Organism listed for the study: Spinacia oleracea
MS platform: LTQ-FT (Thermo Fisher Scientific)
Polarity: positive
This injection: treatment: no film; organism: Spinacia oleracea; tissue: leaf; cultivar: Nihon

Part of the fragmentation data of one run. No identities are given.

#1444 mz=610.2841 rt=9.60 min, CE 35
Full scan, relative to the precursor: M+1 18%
#m/z Abundance
397.217 1.00
448.165 0.97
577.188 0.23
398.236 0.23
449.259 0.21
195.097 0.18
365.236 0.14
436.126 0.12
368.215 0.11
578.325 0.09

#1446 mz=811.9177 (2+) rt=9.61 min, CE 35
#m/z Abundance
736.725 1.00
680.144 0.71
737.411 0.55
680.963 0.33
1165.423 0.24
666.235 0.24
788.499 0.22
722.795 0.16
1222.557 0.14
1066.428 0.13

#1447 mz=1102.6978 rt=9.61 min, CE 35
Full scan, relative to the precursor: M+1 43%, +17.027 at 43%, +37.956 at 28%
#m/z Abundance
666.253 1.00
665.238 0.70
1084.609 0.32
1044.256 0.27
648.234 0.25
486.354 0.17
647.224 0.15
485.328 0.12
339.234 0.10
893.342 0.09

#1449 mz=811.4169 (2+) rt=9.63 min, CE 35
#m/z Abundance
736.587 1.00
680.091 0.66
722.668 0.21
666.154 0.21
737.390 0.20
788.138 0.17
1165.475 0.15
681.040 0.14
1164.411 0.13
1222.445 0.11

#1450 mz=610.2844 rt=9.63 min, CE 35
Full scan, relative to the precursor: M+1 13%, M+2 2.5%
#m/z Abundance
448.208 1.00
397.192 0.97
398.148 0.28
449.173 0.24
577.204 0.22
195.091 0.18
365.170 0.15
436.091 0.13
368.300 0.09
236.171 0.08

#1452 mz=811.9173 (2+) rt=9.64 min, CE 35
#m/z Abundance
736.912 1.00
680.257 0.55
681.006 0.21
1165.462 0.21
788.564 0.20
666.208 0.17
722.774 0.13
737.905 0.12
1222.466 0.11
793.529 0.10

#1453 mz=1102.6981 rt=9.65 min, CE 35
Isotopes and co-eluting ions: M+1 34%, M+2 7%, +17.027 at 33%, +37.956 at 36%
#m/z Abundance
666.315 1.00
665.285 0.64
1044.360 0.32
1084.478 0.30
648.234 0.23
486.255 0.19
647.188 0.17
485.327 0.14
339.159 0.10
608.311 0.10

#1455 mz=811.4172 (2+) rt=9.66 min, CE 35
#m/z Abundance
736.673 1.00
680.195 0.67
737.452 0.26
1165.394 0.19
666.161 0.18
722.744 0.16
788.208 0.16
680.875 0.11
1222.452 0.11
1164.437 0.10

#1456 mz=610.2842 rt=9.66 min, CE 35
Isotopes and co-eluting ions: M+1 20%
#m/z Abundance
448.149 1.00
397.205 0.96
449.130 0.28
577.229 0.25
398.265 0.24
195.205 0.16
365.185 0.14
436.167 0.12
236.159 0.10
368.188 0.10

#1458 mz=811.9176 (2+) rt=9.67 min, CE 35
#m/z Abundance
736.740 1.00
680.200 0.77
737.340 0.62
680.935 0.53
1165.435 0.28
788.617 0.22
666.159 0.20
1166.437 0.17
738.009 0.17
722.691 0.16

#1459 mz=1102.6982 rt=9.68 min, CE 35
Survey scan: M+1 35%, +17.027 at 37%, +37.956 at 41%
#m/z Abundance
666.206 1.00
665.255 0.61
1044.369 0.39
1084.536 0.36
648.332 0.33
647.200 0.24
485.314 0.17
486.258 0.15
607.396 0.13
892.423 0.09

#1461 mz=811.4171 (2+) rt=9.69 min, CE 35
#m/z Abundance
736.680 1.00
680.104 0.61
737.464 0.23
1165.498 0.20
722.706 0.18
1164.474 0.17
680.924 0.17
666.364 0.17
788.624 0.14
1222.535 0.11

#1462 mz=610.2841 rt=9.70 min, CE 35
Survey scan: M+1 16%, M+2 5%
#m/z Abundance
448.162 1.00
397.228 0.95
577.199 0.23
449.297 0.22
398.325 0.21
195.094 0.19
365.231 0.14
436.157 0.12
368.156 0.10
578.238 0.08

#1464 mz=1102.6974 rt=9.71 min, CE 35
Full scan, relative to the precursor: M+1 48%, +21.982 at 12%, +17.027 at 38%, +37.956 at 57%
#m/z Abundance
666.276 1.00
665.227 0.57
1044.403 0.31
1084.574 0.31
648.198 0.19
485.319 0.18
647.252 0.17
486.306 0.15
989.439 0.12
892.482 0.09

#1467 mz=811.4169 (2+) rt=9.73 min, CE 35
#m/z Abundance
736.590 1.00
680.050 0.74
666.057 0.25
722.661 0.21
737.433 0.19
680.902 0.18
1164.447 0.18
1165.457 0.17
788.102 0.16
1221.507 0.11

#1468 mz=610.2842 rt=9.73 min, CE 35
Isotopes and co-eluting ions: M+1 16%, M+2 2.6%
#m/z Abundance
397.214 1.00
448.134 0.99
449.177 0.29
398.249 0.28
577.211 0.22
195.093 0.18
436.024 0.14
365.236 0.13
236.184 0.11
578.219 0.10

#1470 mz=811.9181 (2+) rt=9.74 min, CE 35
#m/z Abundance
736.736 1.00
680.242 0.68
737.461 0.55
681.010 0.29
1165.446 0.27
788.495 0.23
666.174 0.21
722.811 0.20
1222.491 0.15
666.949 0.13

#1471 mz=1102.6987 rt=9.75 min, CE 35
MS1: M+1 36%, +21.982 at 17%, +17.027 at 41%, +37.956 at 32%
#m/z Abundance
666.298 1.00
665.229 0.85
1084.514 0.45
1044.417 0.38
648.284 0.35
647.325 0.28
486.324 0.18
339.146 0.17
892.411 0.16
893.261 0.15

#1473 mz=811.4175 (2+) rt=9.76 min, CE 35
#m/z Abundance
736.620 1.00
680.157 0.79
666.128 0.29
737.421 0.29
1165.391 0.23
722.696 0.20
680.979 0.18
788.188 0.16
1222.451 0.12
1164.365 0.11

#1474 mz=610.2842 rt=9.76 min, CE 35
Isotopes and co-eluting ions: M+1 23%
#m/z Abundance
448.185 1.00
397.231 0.94
577.174 0.23
398.239 0.22
449.186 0.20
195.225 0.16
436.102 0.14
365.200 0.12
368.155 0.12
236.172 0.11

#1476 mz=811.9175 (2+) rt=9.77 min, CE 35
#m/z Abundance
736.734 1.00
680.178 0.76
737.480 0.63
680.946 0.43
666.398 0.37
788.632 0.29
1165.457 0.26
723.008 0.24
1166.445 0.14
1222.471 0.13

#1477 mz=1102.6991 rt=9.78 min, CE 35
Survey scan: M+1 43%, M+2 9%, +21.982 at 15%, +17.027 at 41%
#m/z Abundance
666.293 1.00
665.253 0.90
1044.274 0.45
1084.508 0.42
648.221 0.32
486.232 0.29
647.132 0.23
485.234 0.15
893.556 0.14
504.150 0.13

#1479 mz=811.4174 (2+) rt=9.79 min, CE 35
#m/z Abundance
736.563 1.00
680.075 0.73
722.620 0.21
737.355 0.20
788.071 0.18
666.532 0.18
1164.453 0.17
1165.481 0.15
680.907 0.12
665.795 0.11

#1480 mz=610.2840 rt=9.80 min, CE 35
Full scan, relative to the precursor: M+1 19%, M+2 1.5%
#m/z Abundance
397.244 1.00
448.207 0.99
449.215 0.25
398.293 0.24
577.272 0.23
195.123 0.17
365.250 0.14
436.144 0.12
368.190 0.12
236.271 0.09

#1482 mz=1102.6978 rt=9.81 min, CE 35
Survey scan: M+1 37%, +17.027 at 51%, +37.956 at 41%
#m/z Abundance
666.295 1.00
665.246 0.76
1084.419 0.34
647.300 0.22
486.277 0.22
1044.451 0.19
648.311 0.18
892.589 0.14
485.359 0.10
607.145 0.09

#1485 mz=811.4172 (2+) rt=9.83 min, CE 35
#m/z Abundance
736.974 1.00
680.042 0.84
736.212 0.56
666.144 0.35
1165.470 0.26
788.039 0.25
1164.445 0.21
680.927 0.20
722.669 0.19
793.538 0.16

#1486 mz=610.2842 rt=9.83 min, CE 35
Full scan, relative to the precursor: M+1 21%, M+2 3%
#m/z Abundance
448.174 1.00
397.222 0.98
577.189 0.23
398.229 0.21
449.217 0.21
195.103 0.19
365.255 0.16
436.099 0.12
368.146 0.11
236.242 0.10

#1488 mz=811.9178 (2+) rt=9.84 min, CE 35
#m/z Abundance
736.747 1.00
680.208 0.69
737.437 0.52
680.987 0.33
722.994 0.27
1165.480 0.26
788.512 0.24
666.268 0.24
1222.430 0.13
1164.570 0.13

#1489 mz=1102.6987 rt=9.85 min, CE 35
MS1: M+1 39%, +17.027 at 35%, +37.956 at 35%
#m/z Abundance
666.209 1.00
665.223 0.69
1084.531 0.46
1044.321 0.29
647.101 0.19
486.170 0.18
608.288 0.17
607.269 0.15
648.326 0.15
485.214 0.11

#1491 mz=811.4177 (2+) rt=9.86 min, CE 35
#m/z Abundance
736.551 1.00
680.047 0.58
737.395 0.25
666.077 0.24
680.937 0.18
722.661 0.17
1164.505 0.17
788.403 0.17
1165.493 0.15
1221.448 0.10

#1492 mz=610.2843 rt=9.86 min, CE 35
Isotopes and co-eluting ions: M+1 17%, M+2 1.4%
#m/z Abundance
448.200 1.00
397.216 0.99
398.232 0.25
449.196 0.24
577.229 0.22
195.115 0.18
436.124 0.14
365.186 0.13
368.253 0.11
236.206 0.09

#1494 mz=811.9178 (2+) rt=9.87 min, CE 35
#m/z Abundance
736.795 1.00
680.239 0.66
737.492 0.37
681.015 0.27
1165.459 0.23
788.503 0.22
666.222 0.19
722.766 0.18
1164.422 0.12
666.968 0.12

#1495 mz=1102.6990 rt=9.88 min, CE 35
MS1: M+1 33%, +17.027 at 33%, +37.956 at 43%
#m/z Abundance
666.298 1.00
665.197 0.78
1084.586 0.41
648.276 0.32
1044.380 0.30
486.186 0.23
647.229 0.19
485.218 0.12
504.320 0.10
339.187 0.09

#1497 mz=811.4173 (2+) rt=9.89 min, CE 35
#m/z Abundance
736.647 1.00
680.130 0.67
737.452 0.23
1165.499 0.22
666.164 0.22
788.147 0.16
723.004 0.15
680.969 0.13
1164.372 0.13
1222.421 0.10

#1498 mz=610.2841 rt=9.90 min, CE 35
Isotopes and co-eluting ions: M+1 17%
#m/z Abundance
448.148 1.00
397.205 0.93
449.190 0.26
398.161 0.23
577.200 0.22
195.152 0.15
436.103 0.14
365.143 0.12
368.207 0.11
236.136 0.09

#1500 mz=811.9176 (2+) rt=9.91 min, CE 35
#m/z Abundance
736.926 1.00
680.237 0.51
681.013 0.22
1165.480 0.20
666.267 0.19
788.565 0.17
722.751 0.13
1222.495 0.11
737.893 0.08
1164.412 0.08

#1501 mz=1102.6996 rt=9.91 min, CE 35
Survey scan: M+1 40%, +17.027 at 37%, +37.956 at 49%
#m/z Abundance
666.327 1.00
665.248 0.74
1084.438 0.45
1044.347 0.39
647.346 0.26
648.248 0.24
486.285 0.20
485.389 0.17
892.357 0.12
608.302 0.11

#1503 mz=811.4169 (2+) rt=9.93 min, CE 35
#m/z Abundance
736.926 1.00
680.081 0.98
736.273 0.58
722.657 0.25
1164.444 0.25
1165.445 0.24
666.502 0.23
680.999 0.16
788.658 0.15
665.794 0.14

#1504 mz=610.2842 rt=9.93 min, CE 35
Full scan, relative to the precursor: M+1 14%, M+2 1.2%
#m/z Abundance
397.276 1.00
448.217 0.95
577.248 0.22
398.272 0.22
449.303 0.21
195.119 0.19
365.246 0.13
368.193 0.12
436.212 0.11
578.291 0.09

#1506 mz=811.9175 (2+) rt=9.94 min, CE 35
#m/z Abundance
736.889 1.00
680.270 0.56
1165.425 0.20
680.996 0.20
788.508 0.17
666.254 0.17
737.925 0.10
1222.467 0.10
794.036 0.09
722.730 0.09

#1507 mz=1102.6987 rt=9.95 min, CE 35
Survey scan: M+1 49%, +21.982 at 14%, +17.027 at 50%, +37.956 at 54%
#m/z Abundance
666.287 1.00
665.227 0.79
1084.478 0.31
648.319 0.26
647.236 0.20
486.401 0.19
1044.504 0.15
892.631 0.12
1043.802 0.11
607.433 0.09

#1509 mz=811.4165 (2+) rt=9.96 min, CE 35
#m/z Abundance
736.543 1.00
680.043 0.74
737.386 0.25
1164.458 0.24
666.044 0.23
788.009 0.17
1165.440 0.17
680.910 0.15
722.964 0.15
1221.498 0.12

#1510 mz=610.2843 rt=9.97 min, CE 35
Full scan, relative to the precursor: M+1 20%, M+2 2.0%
#m/z Abundance
448.137 1.00
397.230 0.90
398.220 0.23
449.150 0.22
577.212 0.21
195.118 0.17
365.231 0.13
436.050 0.12
368.203 0.11
236.134 0.09

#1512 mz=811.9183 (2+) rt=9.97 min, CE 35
#m/z Abundance
736.724 1.00
680.508 0.89
737.454 0.60
788.550 0.28
1165.462 0.25
666.175 0.21
722.760 0.20
679.803 0.18
1222.417 0.13
1166.388 0.12

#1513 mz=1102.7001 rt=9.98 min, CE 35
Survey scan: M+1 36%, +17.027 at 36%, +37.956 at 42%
#m/z Abundance
666.240 1.00
665.182 0.76
1084.433 0.40
1044.315 0.39
648.228 0.27
647.234 0.26
486.229 0.24
485.410 0.17
608.147 0.15
860.449 0.09

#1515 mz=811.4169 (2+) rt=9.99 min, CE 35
#m/z Abundance
736.954 1.00
680.052 0.90
736.234 0.70
722.605 0.25
666.431 0.25
1164.446 0.25
1165.400 0.23
788.520 0.19
681.026 0.17
1221.445 0.14

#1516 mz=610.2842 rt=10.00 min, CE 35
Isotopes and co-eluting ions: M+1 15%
#m/z Abundance
448.192 1.00
397.196 1.00
398.191 0.30
577.201 0.24
449.281 0.24
195.168 0.20
365.219 0.16
436.160 0.13
578.266 0.11
236.126 0.11

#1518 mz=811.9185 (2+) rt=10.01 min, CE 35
#m/z Abundance
736.775 1.00
680.233 0.73
737.482 0.40
681.024 0.27
1165.469 0.27
788.560 0.22
666.201 0.21
722.796 0.17
1222.489 0.13
1166.518 0.11

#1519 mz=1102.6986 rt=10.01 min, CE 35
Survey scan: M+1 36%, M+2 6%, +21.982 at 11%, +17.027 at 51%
#m/z Abundance
666.330 1.00
665.198 0.65
1044.344 0.30
1084.622 0.25
647.355 0.23
648.305 0.23
486.235 0.16
485.222 0.15
607.335 0.11
1084.005 0.10

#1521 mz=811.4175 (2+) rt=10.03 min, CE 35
#m/z Abundance
736.561 1.00
680.056 0.61
1164.457 0.19
737.456 0.16
788.047 0.14
1165.405 0.14
666.542 0.11
680.974 0.10
722.986 0.10
665.825 0.09

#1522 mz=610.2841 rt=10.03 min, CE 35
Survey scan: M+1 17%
#m/z Abundance
397.254 1.00
448.207 0.91
398.272 0.23
577.248 0.23
449.188 0.22
195.120 0.17
436.047 0.12
365.195 0.12
368.173 0.11
236.135 0.09

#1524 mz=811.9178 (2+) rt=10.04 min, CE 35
#m/z Abundance
737.122 1.00
680.944 0.52
680.157 0.33
723.094 0.23
737.940 0.20
788.760 0.17
666.818 0.17
1166.469 0.15
1165.456 0.14
666.147 0.12

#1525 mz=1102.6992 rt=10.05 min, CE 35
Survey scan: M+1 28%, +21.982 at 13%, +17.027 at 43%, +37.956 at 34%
#m/z Abundance
666.232 1.00
665.221 0.77
1044.403 0.30
1084.508 0.28
486.221 0.26
647.348 0.21
648.225 0.21
485.245 0.17
608.110 0.12
892.360 0.12

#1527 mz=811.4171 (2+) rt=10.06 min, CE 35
#m/z Abundance
736.559 1.00
680.034 0.74
666.074 0.26
737.384 0.23
722.661 0.20
1164.418 0.20
1165.436 0.18
788.487 0.16
680.830 0.13
1221.493 0.11

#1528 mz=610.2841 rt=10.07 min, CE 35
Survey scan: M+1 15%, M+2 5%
#m/z Abundance
448.174 1.00
397.181 0.98
449.216 0.24
577.220 0.23
398.275 0.22
195.088 0.16
436.127 0.15
365.220 0.14
368.174 0.11
236.132 0.09

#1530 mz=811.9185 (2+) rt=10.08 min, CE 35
#m/z Abundance
736.714 1.00
737.461 0.73
680.194 0.69
680.955 0.48
1165.427 0.28
723.004 0.27
666.621 0.23
1166.424 0.17
788.962 0.15
1222.496 0.14

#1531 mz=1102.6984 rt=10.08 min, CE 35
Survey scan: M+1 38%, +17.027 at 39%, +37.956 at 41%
#m/z Abundance
666.238 1.00
665.185 0.64
1044.296 0.37
1084.544 0.35
648.342 0.19
485.383 0.16
486.269 0.15
647.189 0.13
892.407 0.10
339.130 0.09

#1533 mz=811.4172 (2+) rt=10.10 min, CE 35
#m/z Abundance
736.537 1.00
680.057 0.75
1164.432 0.19
788.061 0.18
737.367 0.18
666.479 0.16
1165.433 0.15
723.016 0.14
665.749 0.13
680.965 0.12

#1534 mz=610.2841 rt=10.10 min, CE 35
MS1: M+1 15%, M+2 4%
#m/z Abundance
448.196 1.00
397.201 0.92
398.190 0.23
449.194 0.22
577.248 0.21
195.098 0.16
365.162 0.13
368.189 0.11
436.184 0.10
236.210 0.10

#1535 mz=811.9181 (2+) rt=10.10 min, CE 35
#m/z Abundance
736.654 1.00
737.354 0.92
680.138 0.69
680.905 0.59
788.486 0.33
1165.480 0.33
723.017 0.32
666.557 0.25
1066.406 0.19
1166.487 0.17

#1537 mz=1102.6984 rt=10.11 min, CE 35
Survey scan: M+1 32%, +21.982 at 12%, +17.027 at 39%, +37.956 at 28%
#m/z Abundance
666.296 1.00
665.244 0.76
1084.447 0.40
1044.388 0.37
648.267 0.25
647.202 0.25
486.286 0.21
608.337 0.20
485.367 0.19
893.090 0.17

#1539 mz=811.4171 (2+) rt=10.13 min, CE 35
#m/z Abundance
736.571 1.00
680.111 0.70
737.442 0.23
666.152 0.22
1165.478 0.19
722.662 0.18
1164.405 0.18
788.498 0.15
680.992 0.14
1222.502 0.13

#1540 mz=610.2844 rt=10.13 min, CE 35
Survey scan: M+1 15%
#m/z Abundance
448.137 1.00
397.192 0.98
449.155 0.23
577.233 0.23
398.211 0.22
195.110 0.17
365.229 0.14
436.071 0.13
368.164 0.11
236.211 0.08

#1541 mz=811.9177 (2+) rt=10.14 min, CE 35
#m/z Abundance
736.729 1.00
680.387 0.94
737.447 0.60
788.592 0.28
1165.471 0.26
666.237 0.25
722.877 0.22
1164.574 0.15
793.701 0.14
1166.473 0.12

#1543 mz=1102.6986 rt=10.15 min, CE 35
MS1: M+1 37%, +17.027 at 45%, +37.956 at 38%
#m/z Abundance
665.244 1.00
666.253 0.85
1044.361 0.43
1084.458 0.42
648.222 0.24
647.274 0.22
485.289 0.21
486.253 0.12
893.257 0.11
487.174 0.09

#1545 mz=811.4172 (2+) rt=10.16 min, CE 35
#m/z Abundance
736.624 1.00
680.068 0.76
737.410 0.34
666.116 0.26
1165.442 0.23
680.847 0.17
722.663 0.17
1164.405 0.16
1222.495 0.14
788.502 0.12

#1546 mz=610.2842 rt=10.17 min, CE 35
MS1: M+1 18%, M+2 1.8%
#m/z Abundance
448.196 1.00
397.229 0.99
449.216 0.27
398.248 0.26
577.188 0.22
195.125 0.20
436.117 0.16
365.231 0.15
578.338 0.10
236.155 0.09

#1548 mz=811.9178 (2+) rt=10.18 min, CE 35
#m/z Abundance
736.695 1.00
680.196 0.72
737.457 0.64
681.007 0.49
788.564 0.28
666.256 0.26
1165.455 0.26
723.277 0.26
1166.458 0.15
793.656 0.13

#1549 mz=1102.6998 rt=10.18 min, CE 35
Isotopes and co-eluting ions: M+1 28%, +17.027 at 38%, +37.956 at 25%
#m/z Abundance
666.306 1.00
665.195 0.61
1084.521 0.52
648.344 0.35
1044.262 0.28
647.260 0.20
486.336 0.18
608.308 0.14
485.190 0.14
892.364 0.12

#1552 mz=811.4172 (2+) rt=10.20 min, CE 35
#m/z Abundance
736.589 1.00
680.043 0.65
1164.436 0.18
788.023 0.17
666.478 0.16
737.416 0.15
1165.460 0.15
680.930 0.13
722.988 0.13
1221.462 0.11

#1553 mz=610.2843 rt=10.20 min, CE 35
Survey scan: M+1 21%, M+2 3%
#m/z Abundance
448.186 1.00
397.235 0.95
449.284 0.24
398.284 0.23
577.229 0.22
195.133 0.17
365.221 0.14
436.121 0.13
368.176 0.12
236.182 0.10

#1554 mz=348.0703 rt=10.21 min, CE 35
#m/z Abundance
136.095 1.00
119.159 0.06

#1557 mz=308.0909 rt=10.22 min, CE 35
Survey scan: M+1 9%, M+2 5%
#m/z Abundance
179.118 1.00
162.096 0.31
233.029 0.19
290.169 0.06
144.015 0.03
116.115 0.02
291.160 0.02
272.120 0.01

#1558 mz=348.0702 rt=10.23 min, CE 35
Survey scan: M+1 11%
#m/z Abundance
136.064 1.00
119.166 0.05

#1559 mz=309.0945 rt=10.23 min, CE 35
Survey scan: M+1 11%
#m/z Abundance
179.095 1.00
162.118 0.22
233.050 0.13
290.055 0.05
180.059 0.04
144.115 0.03
291.060 0.02
116.111 0.01
163.178 0.01
234.112 0.01

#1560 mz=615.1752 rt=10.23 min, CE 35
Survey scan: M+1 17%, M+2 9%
#m/z Abundance
308.130 1.00
597.273 0.69
561.369 0.26
579.408 0.25
412.313 0.21
448.492 0.14
394.347 0.10
430.402 0.10
233.102 0.09
197.108 0.03

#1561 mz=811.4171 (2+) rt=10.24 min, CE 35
#m/z Abundance
736.588 1.00
680.072 0.71
666.109 0.25
737.544 0.20
1164.418 0.18
1165.420 0.16
788.093 0.15
723.045 0.15
681.009 0.12
1221.469 0.11

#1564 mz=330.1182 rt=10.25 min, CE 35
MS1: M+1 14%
#m/z Abundance
168.085 1.00
150.096 0.61
136.163 0.03
312.106 0.01

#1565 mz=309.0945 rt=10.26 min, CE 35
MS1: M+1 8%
#m/z Abundance
179.074 1.00
162.094 0.28
233.038 0.15
180.044 0.08
290.074 0.05
144.030 0.03
163.155 0.02
234.036 0.02
291.109 0.02
116.098 0.01

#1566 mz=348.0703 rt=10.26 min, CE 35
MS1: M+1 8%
#m/z Abundance
136.061 1.00
332.158 0.03
330.077 0.01
333.056 0.01

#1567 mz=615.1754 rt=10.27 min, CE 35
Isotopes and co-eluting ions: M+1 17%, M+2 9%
#m/z Abundance
597.318 1.00
579.379 0.79
561.350 0.67
430.434 0.40
448.374 0.34
412.385 0.30
394.405 0.17
308.210 0.10
429.759 0.03
566.810 0.03

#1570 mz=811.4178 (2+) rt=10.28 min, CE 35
#m/z Abundance
736.544 1.00
680.039 0.72
737.408 0.23
1164.467 0.19
666.584 0.18
1165.492 0.16
680.876 0.15
788.167 0.15
722.987 0.14
1222.475 0.11

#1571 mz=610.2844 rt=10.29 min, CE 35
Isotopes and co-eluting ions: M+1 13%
#m/z Abundance
448.187 1.00
397.246 0.96
398.228 0.28
449.220 0.24
577.188 0.24
195.108 0.17
365.205 0.14
368.185 0.13
436.053 0.13
578.222 0.10

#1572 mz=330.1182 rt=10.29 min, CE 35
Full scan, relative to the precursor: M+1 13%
#m/z Abundance
168.041 1.00
150.140 0.61
136.138 0.05

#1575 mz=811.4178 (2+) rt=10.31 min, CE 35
#m/z Abundance
736.649 1.00
680.186 0.65
737.396 0.36
666.198 0.25
1165.444 0.24
722.713 0.22
788.214 0.19
680.976 0.16
1222.503 0.13
1164.432 0.13

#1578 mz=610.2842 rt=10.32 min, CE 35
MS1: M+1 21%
#m/z Abundance
448.150 1.00
397.231 0.99
398.236 0.27
449.185 0.26
577.192 0.23
195.119 0.21
436.086 0.14
365.249 0.13
368.184 0.12
578.299 0.08

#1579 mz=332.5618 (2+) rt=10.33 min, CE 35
#m/z Abundance
123.084 1.00
541.897 0.89
523.961 0.56
232.194 0.05
136.154 0.05
428.010 0.03

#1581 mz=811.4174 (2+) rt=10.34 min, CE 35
#m/z Abundance
736.665 1.00
680.497 0.45
679.840 0.37
666.051 0.18
1165.465 0.18
737.345 0.15
722.635 0.15
1164.452 0.14
788.182 0.13
1221.458 0.09

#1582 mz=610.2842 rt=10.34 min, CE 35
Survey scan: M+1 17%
#m/z Abundance
448.172 1.00
397.160 0.98
398.203 0.26
449.136 0.25
577.176 0.22
195.073 0.17
365.193 0.14
368.104 0.14
436.184 0.12
578.262 0.10

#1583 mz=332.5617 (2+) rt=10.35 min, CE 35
#m/z Abundance
123.045 1.00
541.898 0.89
523.949 0.55
232.108 0.05
136.126 0.04
428.078 0.04
106.090 0.01

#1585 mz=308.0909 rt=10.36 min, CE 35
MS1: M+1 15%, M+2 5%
#m/z Abundance
179.022 1.00
162.084 0.30
233.090 0.18
279.980 0.18
244.057 0.17
266.028 0.09
290.079 0.06
202.015 0.06
245.121 0.04
144.061 0.03

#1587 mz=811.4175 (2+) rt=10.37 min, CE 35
#m/z Abundance
736.582 1.00
680.051 0.72
666.103 0.22
737.443 0.18
1164.431 0.18
788.263 0.17
1165.451 0.16
722.595 0.15
680.970 0.12
1221.452 0.10

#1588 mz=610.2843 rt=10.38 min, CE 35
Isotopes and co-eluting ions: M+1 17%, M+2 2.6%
#m/z Abundance
448.172 1.00
397.226 0.92
398.200 0.23
449.227 0.23
577.233 0.20
195.115 0.15
365.254 0.12
368.173 0.10
436.172 0.09
236.120 0.09

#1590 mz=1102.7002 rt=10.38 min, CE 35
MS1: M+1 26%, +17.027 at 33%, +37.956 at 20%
#m/z Abundance
666.233 1.00
665.226 0.72
1084.518 0.37
1044.393 0.35
648.243 0.24
647.210 0.20
486.242 0.17
608.357 0.13
485.341 0.11
607.264 0.10

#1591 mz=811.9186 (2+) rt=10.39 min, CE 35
#m/z Abundance
736.944 1.00
680.207 0.53
681.015 0.21
1165.481 0.18
666.209 0.17
722.752 0.13
788.286 0.13
666.929 0.11
793.979 0.09
1222.482 0.09

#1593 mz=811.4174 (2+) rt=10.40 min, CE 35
#m/z Abundance
736.612 1.00
680.068 0.60
666.080 0.25
737.463 0.19
788.118 0.19
680.924 0.19
722.626 0.17
1165.403 0.16
1164.425 0.16
1222.468 0.10

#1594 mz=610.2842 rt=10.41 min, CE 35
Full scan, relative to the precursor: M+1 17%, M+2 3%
#m/z Abundance
448.185 1.00
397.216 0.97
398.220 0.24
577.199 0.23
449.200 0.20
195.190 0.17
436.089 0.14
365.218 0.14
368.181 0.12
236.162 0.08

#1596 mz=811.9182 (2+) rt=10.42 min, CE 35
#m/z Abundance
736.913 1.00
680.257 0.52
680.994 0.19
788.501 0.17
1165.502 0.17
666.194 0.15
722.797 0.12
1222.497 0.10
1164.537 0.09
794.008 0.07

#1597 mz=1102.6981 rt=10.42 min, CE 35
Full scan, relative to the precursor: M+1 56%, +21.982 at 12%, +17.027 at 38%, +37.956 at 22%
#m/z Abundance
666.207 1.00
665.242 0.77
1084.532 0.34
1044.318 0.32
648.365 0.23
486.304 0.21
485.292 0.15
647.170 0.14
892.487 0.12
893.283 0.10

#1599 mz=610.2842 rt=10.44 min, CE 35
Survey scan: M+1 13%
#m/z Abundance
397.224 1.00
448.196 0.98
398.211 0.25
449.183 0.23
577.252 0.23
195.087 0.18
365.187 0.15
436.108 0.13
368.167 0.11
236.129 0.09
